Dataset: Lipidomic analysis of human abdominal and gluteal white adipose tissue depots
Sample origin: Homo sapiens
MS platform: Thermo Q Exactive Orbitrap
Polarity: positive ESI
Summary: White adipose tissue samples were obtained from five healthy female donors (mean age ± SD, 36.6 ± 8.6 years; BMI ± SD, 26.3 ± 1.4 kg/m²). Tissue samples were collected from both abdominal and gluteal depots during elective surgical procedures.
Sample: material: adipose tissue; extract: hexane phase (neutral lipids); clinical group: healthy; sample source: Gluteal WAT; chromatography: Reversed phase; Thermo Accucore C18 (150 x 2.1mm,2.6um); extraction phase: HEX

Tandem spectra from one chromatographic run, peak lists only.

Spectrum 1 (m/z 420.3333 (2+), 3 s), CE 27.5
(360.8930,6)
(318.8455,5)
(294.8784,14)
(284.8500,9)
(249.8988,5)
(209.1906,9)
(195.1230,100)
(191.1797,37)
(177.1126,6)
(171.1383,7)
(164.9208,10)
(153.1277,19)
(151.0967,16)
(149.1330,9)
(149.1173,6)
(135.1171,91)
(133.0862,22)
(121.1016,20)
(109.1016,18)
(107.0860,14)
(107.0708,5)
(96.9635,11)
(95.0861,24)
(90.9773,10)
(89.0603,30)
(83.0862,16)
(80.9486,8)
(69.0706,5)
(65.8884,15)
(65.8864,10)
(60.0817,6)

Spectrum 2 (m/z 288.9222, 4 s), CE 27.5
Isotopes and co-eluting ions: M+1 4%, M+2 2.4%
(220.9348,12)
(90.9773,100)

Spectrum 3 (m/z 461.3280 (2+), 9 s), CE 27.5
(758.6677,5)
(640.0677,5)
(543.3917,6)
(541.6180,5)
(407.2106,4)
(283.1757,7)
(277.4866,5)
(271.1577,4)
(234.7093,5)
(205.4187,5)
(191.1797,18)
(177.1123,28)
(149.1330,6)
(149.1175,7)
(138.0782,4)
(135.1170,79)
(134.5797,4)
(133.0862,68)
(121.1015,21)
(120.0891,6)
(119.0858,6)
(115.0564,6)
(107.9674,8)
(107.0860,12)
(107.0707,6)
(102.3394,5)
(96.9645,33)
(93.4056,5)
(91.1710,4)
(89.0603,100)
(87.0448,12)
(85.9508,4)
(83.0862,6)
(77.5935,4)
(77.0458,4)
(69.0708,5)

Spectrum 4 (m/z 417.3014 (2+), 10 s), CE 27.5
(604.7386,7)
(357.1485,14)
(351.3706,7)
(327.2019,12)
(296.8630,6)
(288.1309,8)
(283.1762,14)
(280.8909,8)
(261.3030,8)
(239.1494,15)
(220.9348,7)
(194.5283,7)
(191.1798,30)
(177.1123,26)
(164.8724,6)
(149.1329,8)
(149.1176,20)
(136.1205,7)
(135.1171,90)
(133.0862,100)
(127.3073,8)
(123.1171,7)
(121.1016,14)
(106.3526,6)
(96.9637,23)
(90.9772,19)
(89.0603,98)
(87.2654,6)
(83.0862,12)
(82.9456,21)
(80.9486,9)
(69.1039,6)
(67.5174,6)
(66.1708,50)
(66.1692,9)
(61.1889,6)

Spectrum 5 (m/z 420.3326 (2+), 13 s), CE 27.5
(360.8939,5)
(318.8457,5)
(294.8793,14)
(209.1903,11)
(195.1230,97)
(191.1796,44)
(180.8947,4)
(177.1124,8)
(171.1385,6)
(164.9209,11)
(153.1273,20)
(151.0966,21)
(149.1328,12)
(149.1179,5)
(135.1171,100)
(133.0861,25)
(125.0965,8)
(121.1015,23)
(109.1016,18)
(107.0860,17)
(107.0708,7)
(96.9636,9)
(95.0861,27)
(90.9773,6)
(89.0603,35)
(83.0862,11)
(69.0707,4)
(66.3188,6)
(66.3170,16)

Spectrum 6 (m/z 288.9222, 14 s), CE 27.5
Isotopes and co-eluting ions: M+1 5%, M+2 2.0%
(220.9347,11)
(90.9772,100)

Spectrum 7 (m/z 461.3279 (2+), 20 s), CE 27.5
(915.6893,5)
(850.6483,5)
(648.5453,5)
(575.9277,5)
(327.2018,7)
(311.7480,5)
(311.2732,5)
(283.1750,7)
(239.1490,12)
(230.5197,5)
(221.1382,7)
(195.1232,11)
(191.1797,25)
(177.1124,24)
(175.9303,5)
(175.0967,5)
(164.9212,6)
(149.1329,11)
(149.1176,15)
(135.1171,72)
(133.0863,83)
(121.1015,15)
(119.0860,13)
(107.9671,5)
(107.0860,16)
(107.0706,8)
(97.1015,6)
(96.9649,25)
(93.0705,6)
(89.6231,5)
(89.0603,100)
(87.0448,6)
(83.0862,12)
(78.8945,5)
(65.6367,19)
(65.6348,39)

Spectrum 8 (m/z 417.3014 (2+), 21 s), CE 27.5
(525.5129,7)
(436.8275,7)
(357.1469,10)
(353.4199,7)
(338.9112,8)
(283.1759,12)
(280.8899,6)
(277.1161,6)
(274.4450,7)
(239.1489,12)
(228.7655,8)
(220.9353,10)
(191.1796,16)
(189.0578,7)
(177.1123,29)
(164.9209,8)
(149.1329,14)
(149.1175,14)
(143.6018,7)
(135.1171,80)
(133.0861,80)
(122.0834,6)
(121.1015,19)
(107.0859,12)
(107.0708,10)
(96.9651,41)
(96.9617,14)
(93.0702,7)
(93.0285,6)
(90.9771,12)
(89.0603,100)
(83.0861,12)
(82.9455,9)
(80.9485,7)
(69.0706,6)
(59.8874,7)

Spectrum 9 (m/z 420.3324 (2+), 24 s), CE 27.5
(360.8929,7)
(318.8455,4)
(294.8784,11)
(209.1903,8)
(195.1230,100)
(191.1796,40)
(177.1123,5)
(171.1386,5)
(164.9206,9)
(153.1277,16)
(151.0967,14)
(149.1328,11)
(149.1175,5)
(135.1171,87)
(133.0861,25)
(125.0965,5)
(121.1016,18)
(109.1016,14)
(107.0859,15)
(107.0707,6)
(96.9633,20)
(95.0861,20)
(90.9772,8)
(89.0603,34)
(83.0861,15)
(69.0706,6)

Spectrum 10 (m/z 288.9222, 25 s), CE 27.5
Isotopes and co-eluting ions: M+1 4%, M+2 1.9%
(220.9348,12)
(90.9773,100)

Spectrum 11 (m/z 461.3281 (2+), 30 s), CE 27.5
(846.8387,7)
(783.0196,6)
(618.2365,6)
(607.2350,6)
(605.9814,5)
(505.8541,6)
(330.6285,6)
(239.1484,9)
(220.9352,6)
(191.1798,20)
(177.1125,26)
(173.1206,6)
(151.1514,5)
(149.1324,7)
(149.1176,14)
(135.1171,72)
(133.0862,82)
(121.1015,12)
(119.0859,12)
(107.9669,6)
(107.0859,21)
(107.0710,6)
(99.3480,6)
(96.9638,30)
(89.0603,100)
(88.2225,6)
(87.0446,8)
(85.2544,5)
(83.0861,12)
(65.6375,30)
(65.6355,40)

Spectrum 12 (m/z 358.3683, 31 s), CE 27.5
(358.3682,100)
(340.3568,2)
(317.0642,1)
(284.1241,1)
(277.2168,1)
(250.8896,1)
(230.9348,1)
(222.8799,1)
(193.7886,1)
(183.9919,1)
(164.9208,4)
(143.0516,1)
(133.0859,2)
(116.0533,1)
(103.0395,2)
(96.9660,3)
(96.9626,3)
(91.0547,3)
(90.9772,2)
(89.0601,3)
(87.0445,2)
(80.9484,2)

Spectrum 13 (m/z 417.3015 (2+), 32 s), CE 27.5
(768.0015,8)
(767.9260,8)
(657.5893,7)
(619.0699,8)
(534.2549,8)
(420.7748,8)
(371.2285,9)
(368.4478,7)
(357.1472,14)
(327.2022,12)
(288.9210,9)
(283.1758,14)
(265.8744,9)
(239.1485,16)
(191.1796,35)
(177.1124,31)
(164.9209,16)
(163.2602,8)
(149.1331,8)
(149.1176,25)
(135.1171,79)
(133.0862,100)
(123.1172,7)
(107.0859,14)
(107.0709,8)
(96.9646,56)
(95.0862,9)
(92.0987,8)
(90.9773,12)
(89.0603,98)
(88.0517,8)
(83.0862,15)
(82.9455,13)
(80.9485,10)
(76.5329,7)
(69.0706,9)

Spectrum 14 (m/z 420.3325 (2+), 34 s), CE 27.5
(360.8922,5)
(318.8457,8)
(294.8790,18)
(249.8987,7)
(209.1904,11)
(195.1230,96)
(191.1797,44)
(177.1124,5)
(171.1380,6)
(164.9207,11)
(153.1275,15)
(151.0968,18)
(149.1328,11)
(135.1171,100)
(133.0861,22)
(121.1014,21)
(109.1016,12)
(107.0860,17)
(107.0707,5)
(97.0654,5)
(96.9660,11)
(96.9625,16)
(95.0861,23)
(93.0704,4)
(90.9771,5)
(89.0603,34)
(83.0862,13)
(80.9485,7)
(69.0705,6)
(60.0816,5)

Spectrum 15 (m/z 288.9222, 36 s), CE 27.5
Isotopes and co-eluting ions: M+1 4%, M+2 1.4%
(220.9348,14)
(90.9773,100)

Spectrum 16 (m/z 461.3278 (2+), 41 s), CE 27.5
(522.0644,5)
(517.0292,5)
(327.2013,8)
(296.9203,5)
(286.5368,4)
(241.3713,5)
(239.1491,10)
(221.1382,6)
(195.1231,9)
(191.1797,17)
(189.9683,5)
(177.1125,22)
(164.9208,9)
(163.7288,5)
(149.1328,7)
(149.1175,14)
(143.4809,5)
(136.1206,11)
(135.1171,83)
(133.0862,100)
(124.3897,5)
(121.1227,5)
(121.1015,15)
(119.0859,11)
(107.0861,15)
(107.0707,11)
(102.5611,5)
(96.9635,23)
(94.9184,5)
(93.0705,6)
(89.0603,99)
(87.0447,8)
(85.1620,5)
(83.0861,8)
(80.9486,10)
(65.7799,54)

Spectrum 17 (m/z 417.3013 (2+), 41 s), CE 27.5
(373.5126,6)
(357.1475,9)
(327.2020,15)
(305.1619,6)
(283.1754,18)
(271.0110,5)
(239.1491,17)
(220.9352,7)
(195.1225,7)
(193.2217,6)
(191.1800,31)
(177.1124,24)
(164.9208,10)
(149.1174,14)
(148.4981,6)
(135.1172,75)
(133.0863,82)
(130.4774,6)
(121.1016,22)
(113.5584,5)
(111.4663,5)
(107.0859,16)
(107.0709,6)
(96.9658,11)
(96.9626,16)
(93.0706,6)
(91.8772,5)
(90.9772,9)
(89.0603,100)
(82.9455,11)
(80.9486,7)
(76.3540,6)
(75.6947,6)
(69.0708,9)
(65.6967,73)
(65.6951,10)

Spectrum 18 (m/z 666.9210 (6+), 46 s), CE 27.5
(3452.8135,45)
(2748.1370,47)
(2700.4551,39)
(1799.7736,36)
(1574.9708,36)
(1132.3997,34)
(1078.5593,37)
(713.4354,34)
(631.5679,100)
(631.4959,50)
(611.3732,32)
(573.1410,38)
(564.2898,29)
(505.3867,36)
(491.3747,39)
(437.9153,32)
(416.5512,32)
(393.2646,33)
(377.8435,31)
(367.3211,37)
(367.2853,86)
(367.2484,38)
(367.2135,38)
(363.6500,30)
(339.2903,66)
(327.4390,31)
(309.1915,69)
(288.9223,65)

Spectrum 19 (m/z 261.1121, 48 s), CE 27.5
(261.1125,100)
(243.1013,20)
(217.1048,6)

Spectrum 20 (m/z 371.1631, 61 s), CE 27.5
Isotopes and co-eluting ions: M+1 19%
(371.1630,99)
(268.2637,100)
(89.0603,7)
(65.9943,7)

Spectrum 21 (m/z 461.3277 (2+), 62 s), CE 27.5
(415.2547,5)
(415.1824,6)
(371.2280,5)
(364.3137,6)
(327.2020,7)
(283.1758,9)
(239.1496,6)
(195.1230,8)
(191.1798,23)
(177.1123,30)
(149.1328,6)
(149.1176,15)
(136.1204,7)
(136.0839,5)
(135.1171,73)
(135.0807,11)
(134.0896,7)
(133.0862,91)
(121.1015,13)
(120.0894,18)
(119.0859,46)
(107.0860,17)
(107.0708,7)
(96.9649,8)
(95.0862,4)
(93.0704,6)
(89.0603,100)
(87.0445,5)
(83.0861,9)
(81.0707,5)
(69.0706,5)
(66.3206,14)

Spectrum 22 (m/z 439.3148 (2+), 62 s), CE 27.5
(412.1907,4)
(371.2273,8)
(371.1632,80)
(327.2011,9)
(310.1338,27)
(283.1756,11)
(240.1525,7)
(239.1493,17)
(195.1229,9)
(191.1797,16)
(177.1124,27)
(151.0966,6)
(149.1328,8)
(149.1174,14)
(136.1203,6)
(135.1171,79)
(134.0896,8)
(133.0862,100)
(130.0865,4)
(123.1174,4)
(121.1016,15)
(109.1016,6)
(107.0859,9)
(107.0707,10)
(107.0497,4)
(95.0861,6)
(93.0705,5)
(90.0636,7)
(89.0603,98)
(87.0446,5)
(83.0863,11)
(81.0706,6)
(69.0706,4)
(66.3212,13)

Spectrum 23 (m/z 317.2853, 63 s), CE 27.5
(317.2849,100)
(299.2743,5)
(281.2638,36)
(275.1103,2)
(274.2745,7)
(261.1102,2)
(256.2637,7)
(155.0706,2)
(113.0761,4)
(96.9629,1)
(87.0446,1)
(80.9485,2)
(71.0862,2)
(57.0707,3)

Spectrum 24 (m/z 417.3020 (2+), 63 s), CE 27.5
(686.4924,5)
(511.6280,7)
(505.5074,7)
(421.4730,5)
(371.2278,11)
(359.1433,7)
(357.1476,63)
(327.2015,11)
(283.1760,17)
(239.1488,19)
(195.1232,7)
(191.1798,23)
(177.1123,23)
(151.0965,9)
(149.1326,14)
(149.1175,16)
(136.1203,7)
(135.1171,79)
(133.0862,94)
(121.1014,24)
(120.0892,7)
(119.0858,14)
(107.0861,14)
(107.0707,11)
(97.5140,6)
(96.9652,16)
(96.9623,9)
(93.0704,10)
(89.0603,100)
(83.0862,8)
(82.9455,16)
(80.9485,10)
(71.0862,6)
(69.0706,11)
(66.0147,22)
(66.0127,20)

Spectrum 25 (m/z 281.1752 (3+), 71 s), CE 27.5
(281.1750,61)
(263.2008,12)
(263.1649,23)
(253.1438,18)
(235.1701,23)
(235.1331,23)
(235.0970,10)
(225.1126,21)
(222.8793,30)
(221.1538,30)
(221.1177,26)
(210.1283,8)
(207.1019,33)
(189.1277,12)
(179.1070,24)
(165.0911,10)
(165.0550,11)
(164.9208,100)
(161.0962,12)
(151.0756,17)
(137.0962,9)
(135.1170,8)
(133.1017,8)
(123.1172,8)
(109.1016,17)
(109.0654,9)
(107.0860,11)
(97.1017,13)
(95.0861,18)
(83.0862,11)
(83.0497,11)
(82.9456,61)
(81.0705,13)
(80.9485,20)
(69.0707,10)
(66.4382,20)

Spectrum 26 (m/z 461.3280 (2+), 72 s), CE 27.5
(874.1942,6)
(531.3686,6)
(371.2278,7)
(327.2027,9)
(239.1498,6)
(228.4027,9)
(195.1232,6)
(191.1798,21)
(177.1126,25)
(167.0519,5)
(149.1326,8)
(149.1174,18)
(143.1319,6)
(139.0052,6)
(135.1171,79)
(133.0862,89)
(130.5513,5)
(129.9597,5)
(127.8003,5)
(124.1196,6)
(121.7443,5)
(121.1015,17)
(120.0890,7)
(119.0860,8)
(107.0862,11)
(107.0707,6)
(105.4781,5)
(97.3379,5)
(96.9651,46)
(96.9617,11)
(93.0705,7)
(89.0603,100)
(83.0862,15)
(82.9455,7)
(80.9485,20)
(77.1580,6)

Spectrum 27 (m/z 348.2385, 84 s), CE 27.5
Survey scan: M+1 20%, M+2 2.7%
(303.0072,23)
(220.2701,20)
(179.0895,22)
(164.9209,100)
(118.9564,20)
(107.0582,19)
(103.9108,24)
(96.9641,82)
(89.0606,19)
(82.9455,53)
(80.9485,98)
(57.0708,23)

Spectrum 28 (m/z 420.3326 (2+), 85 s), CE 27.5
(445.2311,4)
(360.8920,11)
(318.8459,9)
(294.8786,21)
(284.8498,8)
(249.8985,7)
(219.1749,7)
(209.1903,5)
(195.1229,100)
(191.1797,52)
(177.1124,6)
(171.1382,8)
(164.9209,14)
(153.1278,25)
(151.0967,12)
(149.1326,10)
(135.1171,86)
(133.0862,25)
(125.0964,8)
(123.1171,5)
(121.1017,16)
(109.1016,13)
(107.0860,13)
(107.0707,7)
(96.9658,6)
(96.9625,7)
(96.9224,5)
(95.0862,26)
(93.0705,7)
(90.9772,8)
(89.0603,37)
(83.0861,14)
(80.9485,13)
(69.0706,8)
(66.1318,22)
(66.1299,7)

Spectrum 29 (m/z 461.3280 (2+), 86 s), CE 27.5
(895.4060,6)
(882.9708,7)
(781.6388,6)
(665.7529,7)
(327.2014,11)
(248.4533,5)
(239.1496,17)
(210.3393,6)
(191.1797,19)
(189.8145,6)
(177.1124,33)
(172.5908,5)
(169.4142,5)
(149.1327,10)
(149.1177,16)
(136.1204,7)
(135.1171,93)
(133.0862,92)
(121.1017,16)
(108.2022,5)
(107.0861,23)
(98.7811,6)
(97.0784,6)
(96.9654,18)
(96.9620,11)
(95.0859,8)
(93.0705,9)
(89.0603,100)
(87.0446,10)
(83.0862,13)
(80.9485,11)
(73.6842,5)
(69.9227,5)
(65.8306,57)

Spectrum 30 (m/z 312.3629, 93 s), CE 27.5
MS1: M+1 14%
(312.3627,100)
(286.9485,2)
(277.2167,2)
(267.1953,2)
(244.9015,2)
(211.1331,40)
(183.1020,2)
(172.2063,4)
(167.1433,2)
(165.0915,4)
(164.9206,9)
(137.0599,2)
(107.9672,3)
(96.9657,2)
(96.9626,2)
(90.9771,3)
(89.0601,2)
(81.0705,2)
(80.9484,3)
(73.0291,2)
(66.0083,5)
(66.0063,3)
(57.0707,2)

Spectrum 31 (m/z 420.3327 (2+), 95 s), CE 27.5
(360.8935,5)
(352.8376,5)
(318.8450,7)
(294.8787,14)
(284.8499,6)
(249.8985,4)
(228.7766,5)
(219.1749,5)
(209.1904,12)
(195.1230,100)
(191.1798,52)
(177.1124,6)
(171.1383,8)
(164.9208,11)
(153.1275,20)
(151.0968,18)
(149.1327,14)
(135.1171,96)
(133.0862,29)
(121.1015,22)
(109.1017,17)
(107.0859,16)
(107.0708,6)
(97.1018,5)
(97.0654,6)
(96.9655,14)
(96.9622,7)
(95.0861,24)
(93.0705,5)
(90.9774,5)
(89.0603,31)
(83.0861,15)
(80.9486,6)
(69.0706,6)

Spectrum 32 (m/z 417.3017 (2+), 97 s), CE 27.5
(756.8599,6)
(655.6145,7)
(576.1690,6)
(332.6522,6)
(327.2017,8)
(299.0805,7)
(283.1763,13)
(247.2597,6)
(239.1494,10)
(220.9344,11)
(191.1797,27)
(177.1123,26)
(164.9206,8)
(149.1326,9)
(149.1174,17)
(135.1170,82)
(134.0893,7)
(133.0862,90)
(123.4950,6)
(121.1016,19)
(107.9673,8)
(107.0861,12)
(107.0706,8)
(101.6854,6)
(96.9650,17)
(90.9772,6)
(89.0603,100)
(83.0862,13)
(82.9455,18)
(80.9485,28)
(71.0862,7)
(68.3059,7)
(66.3296,11)
(66.3282,10)
(66.3234,11)
(66.3210,26)

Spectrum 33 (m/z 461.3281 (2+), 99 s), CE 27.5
(920.9808,6)
(886.0663,6)
(596.0380,6)
(551.6036,6)
(517.0959,5)
(371.2280,9)
(327.2018,10)
(283.1753,10)
(239.1492,9)
(191.1797,17)
(177.1126,23)
(164.9212,6)
(149.1326,8)
(149.1175,12)
(135.1171,80)
(133.0862,100)
(121.1228,6)
(121.1016,15)
(120.0893,7)
(119.0860,12)
(107.0860,20)
(107.0708,8)
(96.9651,13)
(96.9623,8)
(93.0705,12)
(89.0603,85)
(87.0448,6)
(85.6889,5)
(85.1018,7)
(83.0862,13)
(82.3653,5)
(80.9485,21)
(66.3299,7)
(66.3285,7)
(66.3222,30)
(66.3201,9)

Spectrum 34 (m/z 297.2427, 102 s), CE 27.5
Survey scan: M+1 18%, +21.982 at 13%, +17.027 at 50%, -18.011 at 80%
(297.2404,72)
(279.2321,96)
(243.2112,34)
(232.9286,21)
(183.1383,26)
(169.1222,21)
(167.1072,22)
(166.9167,27)
(151.1484,21)
(149.1326,33)
(147.1170,22)
(137.0961,22)
(135.1170,73)
(125.0963,26)
(123.1171,29)
(121.1015,46)
(119.0856,27)
(116.0532,25)
(111.0806,22)
(109.1016,73)
(107.0860,59)
(103.0395,22)
(98.9194,49)
(97.1016,40)
(96.9652,57)
(95.0859,100)
(93.0703,30)
(89.0602,37)
(85.1018,23)
(83.0861,55)
(82.9454,22)
(81.0705,98)
(71.0862,50)
(69.0706,42)
(67.0549,59)
(57.0707,45)

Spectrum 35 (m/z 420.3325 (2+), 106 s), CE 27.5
(360.8937,5)
(318.8448,4)
(294.8786,15)
(284.8511,5)
(249.8980,5)
(219.1748,10)
(209.1900,10)
(195.1230,100)
(191.1797,37)
(177.1126,4)
(171.1381,6)
(164.9209,10)
(153.1275,16)
(151.0967,18)
(149.1326,10)
(149.1175,5)
(135.1171,93)
(133.0862,22)
(123.1171,5)
(121.1014,20)
(109.1016,14)
(107.9672,5)
(107.0860,14)
(107.0707,10)
(96.9629,5)
(95.0861,27)
(93.0703,4)
(90.9772,8)
(89.0603,31)
(83.0862,17)
(80.9485,8)
(69.0707,4)
(66.4938,8)
(66.4918,6)
(59.0500,4)

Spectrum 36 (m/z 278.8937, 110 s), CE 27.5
(209.0811,21)
(191.0705,14)
(167.0341,5)
(149.0236,100)
(80.9485,14)
(57.0708,9)

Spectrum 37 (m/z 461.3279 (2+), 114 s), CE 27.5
(532.6479,5)
(327.2016,11)
(325.2449,4)
(314.2771,5)
(259.7895,5)
(239.1488,10)
(218.0635,4)
(195.1232,9)
(191.1794,25)
(190.7867,5)
(177.1125,22)
(175.1552,5)
(164.9211,5)
(155.8758,4)
(151.0970,7)
(149.1329,12)
(149.1172,21)
(142.1747,4)
(137.1325,4)
(135.1171,75)
(133.0862,100)
(121.1016,15)
(119.0860,6)
(109.1017,7)
(107.0860,14)
(107.0707,7)
(98.0809,5)
(97.1015,5)
(96.9635,22)
(93.0704,7)
(89.0603,89)
(87.0446,8)
(83.0861,9)
(81.7680,4)
(80.9485,8)
(65.6401,49)

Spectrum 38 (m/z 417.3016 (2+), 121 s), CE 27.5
(765.0493,6)
(758.4402,6)
(740.4279,7)
(690.7580,6)
(385.8628,6)
(357.1478,20)
(327.2018,12)
(286.8654,6)
(283.1754,13)
(280.8900,7)
(253.6001,6)
(251.3596,6)
(239.1489,15)
(220.9354,11)
(195.1232,9)
(191.1799,27)
(190.0387,6)
(177.1125,22)
(167.1774,6)
(164.9204,12)
(149.1330,6)
(149.1175,18)
(135.1171,69)
(133.0862,84)
(121.1017,17)
(107.0861,14)
(96.9637,32)
(96.9223,8)
(90.9773,16)
(89.0603,100)
(85.1016,6)
(83.0861,15)
(82.9455,20)
(80.9485,16)
(65.6303,58)
(65.6284,14)

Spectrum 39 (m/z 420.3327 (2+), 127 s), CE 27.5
(318.8454,6)
(294.8789,16)
(284.8500,6)
(249.8985,5)
(209.1902,10)
(195.1230,100)
(191.1797,43)
(180.8949,5)
(177.1123,7)
(171.1381,8)
(164.9208,10)
(153.1278,18)
(151.0967,14)
(149.1327,9)
(149.1176,7)
(135.1171,88)
(133.0862,24)
(121.1016,16)
(109.1017,16)
(107.0860,15)
(107.0707,7)
(97.0653,4)
(96.9664,6)
(96.9629,15)
(95.0861,20)
(90.9772,6)
(89.0604,29)
(83.0861,14)
(80.9485,6)
(69.0706,6)
(60.0816,4)

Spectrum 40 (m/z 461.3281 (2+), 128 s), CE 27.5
(816.0621,5)
(786.6281,5)
(415.2539,5)
(343.1329,8)
(327.2024,9)
(283.1757,9)
(261.9515,5)
(239.1493,11)
(222.8795,5)
(208.8744,6)
(195.1228,10)
(191.1793,22)
(177.8196,5)
(177.1122,29)
(164.9208,11)
(151.0962,5)
(149.1327,6)
(149.1175,21)
(136.1201,5)
(135.1171,80)
(134.0895,9)
(133.0862,100)
(130.0866,5)
(121.1015,19)
(119.0861,10)
(109.1017,10)
(107.0860,15)
(107.0707,10)
(96.9645,22)
(95.0861,7)
(93.0705,6)
(89.0603,99)
(87.0447,8)
(83.0861,13)
(80.9484,13)
(65.9018,40)
